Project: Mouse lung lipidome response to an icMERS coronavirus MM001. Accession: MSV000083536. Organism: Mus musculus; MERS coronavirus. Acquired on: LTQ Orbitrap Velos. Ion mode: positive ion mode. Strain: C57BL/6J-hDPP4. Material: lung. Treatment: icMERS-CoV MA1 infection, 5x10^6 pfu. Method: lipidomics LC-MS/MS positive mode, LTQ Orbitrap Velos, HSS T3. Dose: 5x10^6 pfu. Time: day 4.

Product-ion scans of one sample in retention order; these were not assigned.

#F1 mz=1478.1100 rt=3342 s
716.6772 7
717.7966 5
718.8735 20
732.6954 6
734.7351 52
743.8887 6
744.7602 100
745.7821 8
748.9442 7
751.7571 7
752.7729 4
758.8411 15
760.8135 56
917.6219 7
927.8684 7
1419.5040 5

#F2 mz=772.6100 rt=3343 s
184.0520 100
185.0309 22
186.0631 7
631.6619 10
713.5951 13
729.5902 40

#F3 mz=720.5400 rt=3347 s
577.7004 11
578.6913 15
579.6757 100

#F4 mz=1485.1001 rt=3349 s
577.6183 44
578.7253 40
627.6677 100
628.6974 94
718.6051 26
719.7229 32
735.6787 7
760.6810 14
761.8121 13
762.7218 6
768.7154 83
769.6799 87
884.8378 9
910.7671 5
934.8549 5

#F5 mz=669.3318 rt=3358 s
277.2618 7
295.2863 73
340.0583 23
651.0773 8
652.3170 100

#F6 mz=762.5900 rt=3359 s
184.1482 100
185.1036 29
186.0841 12
378.3882 34
385.3812 12
744.7612 9

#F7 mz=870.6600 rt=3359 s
184.0690 9
657.8108 5
683.8717 10
684.8011 15
685.7135 100
729.6527 9
811.0789 4
812.0376 6
812.7657 37
852.9917 7

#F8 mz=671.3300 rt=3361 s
295.2687 35
296.3481 13
340.0204 7
341.0547 6
342.1342 9
654.3135 100

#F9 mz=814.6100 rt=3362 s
120.9660 6
164.0082 11
184.0731 100
185.0767 40
186.0774 38
187.0809 8
651.5333 9
673.5157 31

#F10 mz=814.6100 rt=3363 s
184.1167 40
185.0872 22
186.1036 20
187.1423 5
673.6681 80
691.7158 7
771.6705 100

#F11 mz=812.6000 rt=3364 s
184.0591 100
185.0461 28
186.0801 11

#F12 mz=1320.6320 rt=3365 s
423.2852 17
630.7753 15
696.3777 11
786.6205 12
810.7738 100
811.8562 15
812.9396 28
836.4757 30
914.9525 17
956.2095 21
1014.0767 10
1115.1060 17
1118.2456 10
1202.8710 23
1210.3997 27
1260.0569 17
1262.5757 22
1303.0721 34

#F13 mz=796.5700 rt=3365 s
184.1031 40
185.0525 8
628.7271 10
653.6270 12
654.7948 16
655.7451 100
737.7620 4

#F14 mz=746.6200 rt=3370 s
184.0362 100
185.0165 16
577.6069 8
603.6995 6
604.6261 10
605.6743 75
703.5637 4
728.7511 16

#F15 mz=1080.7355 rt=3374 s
576.7212 44
594.7098 8
900.8265 14
918.7424 18
1062.9255 100

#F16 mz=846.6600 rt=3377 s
184.0822 100
525.4296 7
562.4102 5
599.6627 6
661.0046 12
661.7575 67
703.7920 8
704.7067 5
705.8134 40
761.8971 10
786.7915 17
787.6305 17
788.8405 40
808.8450 6
811.9547 9
828.3147 6
828.9937 16
829.8693 9

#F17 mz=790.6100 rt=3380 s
120.9661 5
164.0081 8
184.0731 100
185.0766 34
186.0773 38
187.0808 7
627.5322 4
649.5157 17

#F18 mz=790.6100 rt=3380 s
184.0314 42
185.0355 18
186.0959 18
187.0409 5
605.6745 100
649.6376 85
747.5878 75
748.6459 5

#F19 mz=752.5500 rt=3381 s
337.3455 4
364.3428 75
365.3648 100
366.3390 48
387.3924 16
388.3526 61
389.3610 26
390.3159 8
391.3697 9
392.3393 13
393.3667 9
416.3810 31
572.6566 4
611.6644 73
734.6724 59

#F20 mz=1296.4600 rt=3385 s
507.6159 12
509.5282 13
599.7449 11
636.7108 12
786.8552 100
846.8900 13
915.8047 11
935.0847 13
946.2224 12
969.9116 13
1010.7268 12
1012.2269 13
1013.0253 15
1017.9888 10
1110.9128 13
1197.8951 34
1237.3945 12
1278.4169 32

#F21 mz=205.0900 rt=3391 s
145.0444 91
179.0671 100
191.2437 85

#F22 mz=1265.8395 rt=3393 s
614.9719 9
615.7275 5
616.8098 8
632.8138 7
633.8897 13
634.8619 11
639.6489 5
786.7593 8
795.9363 9
797.0510 9
957.0992 11
958.0042 35
958.9751 100
959.6219 6
1169.9976 6
1247.2018 5
1248.2200 10

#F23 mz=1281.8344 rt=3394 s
326.3655 22
590.6866 44
679.3989 28
786.8348 74
889.8119 41
917.0785 24
921.7983 23
924.8582 31
988.8088 22
1077.8843 38
1078.9517 100
1129.9849 30
1146.2753 52
1150.3054 22
1178.1635 24
1194.0564 29
1221.9850 28
1264.2029 69

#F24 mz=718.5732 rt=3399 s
184.0664 100
184.7908 12
478.4433 9
577.6516 29

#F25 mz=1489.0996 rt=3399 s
184.0730 100
255.2580 4
416.6906 4
467.3003 4
603.5325 21
604.5327 24
1244.0110 5
1295.6567 13
1410.0181 4

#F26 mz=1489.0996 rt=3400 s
603.6877 100
604.6759 76
744.6488 74
745.7064 68

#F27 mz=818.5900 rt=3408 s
184.1168 18
633.7675 100
677.7396 30
759.7036 16
775.7255 10
800.8575 4

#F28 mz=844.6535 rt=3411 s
659.7134 100
703.7683 13
786.8020 23

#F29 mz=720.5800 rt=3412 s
184.1155 100
185.0949 27
186.1120 7
479.4297 6

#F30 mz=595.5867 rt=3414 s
128.9792 4
179.1705 4
184.0720 6
204.8660 4
206.7885 4
233.9952 5
242.2759 5
281.2951 34
282.2784 100
299.3053 72
350.8376 5
355.0686 5
355.1888 5
374.0466 5
537.5364 7

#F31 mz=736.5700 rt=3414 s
184.0730 100
185.0766 23
186.0773 10

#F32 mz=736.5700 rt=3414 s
184.0879 100
185.0748 27
186.0488 12

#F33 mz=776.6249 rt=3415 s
184.1119 7
364.3622 5
385.3369 14
387.3840 31
388.3262 5
390.3832 100
392.3855 45
416.3653 8
591.6932 12
635.6674 8
718.7793 5
758.7045 22

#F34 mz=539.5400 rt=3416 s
281.2951 15
282.2793 49
283.2821 100
284.2854 57
299.3056 24
300.3090 49
301.3119 29
539.5466 7

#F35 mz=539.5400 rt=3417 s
284.3398 37
299.3670 46
300.3615 100
301.3584 62
520.8468 5
521.7009 70

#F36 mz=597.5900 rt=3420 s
267.3345 7
355.1748 50
356.1727 80
357.1584 6
538.7373 24
539.6464 100
540.3721 6
541.6749 4
578.4912 13
579.7736 35

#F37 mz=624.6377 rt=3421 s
337.3382 11
338.3809 11
537.6773 100
606.6486 7
607.6541 4

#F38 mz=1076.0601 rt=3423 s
494.4736 12
499.3903 17
537.7048 30
538.7500 23
539.6433 21
602.6698 21
655.8402 17
734.7993 47
739.7808 11
789.6476 12
835.2974 28
876.9470 12
1014.9329 12
1016.8898 12
1043.9734 30
1058.0276 100
1058.9913 38
1059.9763 19

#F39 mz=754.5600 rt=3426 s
364.3387 81
365.3204 100
366.3100 49
389.3784 21
390.3595 43
391.3564 31
613.6921 15
736.6986 40

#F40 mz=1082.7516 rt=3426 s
577.6946 5
578.6895 13
596.6994 100
758.7206 24
920.7944 45
1064.9216 7

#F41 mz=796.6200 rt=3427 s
184.0521 100
184.9963 11
186.0496 4
387.3751 5
392.3437 12
405.3345 6
627.7296 10
653.7169 4
654.7111 9
655.6683 88
737.6201 22
760.6829 6
778.7150 9

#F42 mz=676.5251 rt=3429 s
313.3433 19
364.3216 100
658.6525 15

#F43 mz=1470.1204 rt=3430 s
364.1864 11
577.7202 25
578.6759 16
603.6776 16
604.5005 8
653.7172 9
654.8749 14
718.7978 66
719.7491 100
734.7361 30
735.7999 52
736.8119 27
744.5306 10
749.7764 11
752.9573 23
753.7811 38
820.5404 9
1439.3550 9

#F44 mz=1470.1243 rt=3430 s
184.0730 100
185.0761 11
1295.6541 10

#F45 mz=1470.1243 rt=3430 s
364.2908 13
577.7441 28
603.7546 10
718.7960 81
734.7112 75
735.7219 100
736.7191 17
744.5819 11
748.7013 13
749.7559 15
750.8808 9
752.5793 45
768.7715 7
918.9248 6
941.1232 9
967.0441 7
1410.3540 8
1452.2687 6

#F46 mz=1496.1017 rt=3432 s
364.3899 18
389.3922 9
603.7201 100
611.5745 5
734.6813 14
735.7626 12
736.7748 4
744.6219 77
752.6735 81
760.7331 14
761.8500 14
775.8015 5
966.9187 19

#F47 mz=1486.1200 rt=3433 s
364.3595 10
591.7117 19
592.7410 16
593.6601 5
627.7065 6
718.8084 22
732.5834 8
733.6707 19
734.6985 100
735.5399 8
751.7103 5
752.8347 12
753.6735 25
754.6418 16
766.8328 6
767.8506 10
768.8321 18
956.0398 9

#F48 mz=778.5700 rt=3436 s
385.3647 16
386.3752 30
387.3602 21
389.4225 18
390.3722 46
392.3914 70
393.3867 100
394.3585 50
637.7211 9
759.7164 9
760.7313 54

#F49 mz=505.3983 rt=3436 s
123.0340 4
151.1816 5
263.3182 5
283.1422 5
445.4974 5
447.4576 12
449.5404 15
477.5227 5
487.5721 100
488.4772 10

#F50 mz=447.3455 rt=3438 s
85.1183 21
99.1312 16
141.1118 78
149.0670 7
289.1299 100
307.3061 32

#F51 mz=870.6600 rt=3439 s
184.0498 6
683.7151 6
684.8406 8
685.7899 100
687.7396 4
729.7635 26
810.6868 7
811.7439 15
812.8037 22
835.7346 5
852.7706 13
853.7048 5

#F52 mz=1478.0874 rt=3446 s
385.3476 11
386.3126 8
392.2949 31
393.3951 9
702.6455 18
703.6803 12
718.6958 48
719.6995 12
734.6798 25
735.6940 9
744.6921 30
758.7864 10
760.7103 40
761.7556 16
776.6310 100
777.7148 91
953.0637 9
999.9988 10

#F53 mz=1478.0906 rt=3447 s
385.3359 10
392.3931 24
635.6836 7
702.6606 13
718.7413 15
734.8062 11
744.7006 9
758.7524 8
759.7114 5
760.7318 20
776.6677 100
952.9476 10
998.9764 10

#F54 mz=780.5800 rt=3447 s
389.3864 16
390.3591 87
391.3466 100
392.3190 48
393.3464 9
394.3610 11
395.3494 8
721.6073 7
762.7043 34

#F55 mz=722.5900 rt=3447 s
184.0731 100
185.0767 25
186.0774 11

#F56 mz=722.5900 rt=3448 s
184.1144 100
185.1069 35
186.1158 12
647.5669 10

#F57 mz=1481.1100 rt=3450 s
389.2872 11
390.3112 37
391.3866 11
392.3710 13
702.6715 19
703.6698 22
720.7554 60
721.7063 24
734.8275 12
735.7859 14
746.8765 12
760.7152 46
761.7238 21
774.7736 9
777.7799 28
778.7296 97
779.7019 100
1002.0342 9

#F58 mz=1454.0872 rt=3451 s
364.3795 28
389.4232 14
390.4633 5
611.7877 10
702.7223 22
718.7460 20
719.7971 24
720.7709 62
732.8738 6
734.0437 9
734.8001 64
735.7963 29
736.8738 8
748.8745 12
752.7089 100
918.8978 4
925.0431 13
975.0031 14

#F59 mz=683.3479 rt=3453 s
291.3454 14
309.3480 100
340.0695 25
537.7143 10
552.7647 8
559.6661 5
562.6880 5
664.6343 7
665.8278 32
666.4548 88

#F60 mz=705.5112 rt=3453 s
184.0729 100
185.0764 5
314.2756 6
339.2886 18
340.2921 37
341.2954 35
342.2980 17
365.2648 6
366.2648 4
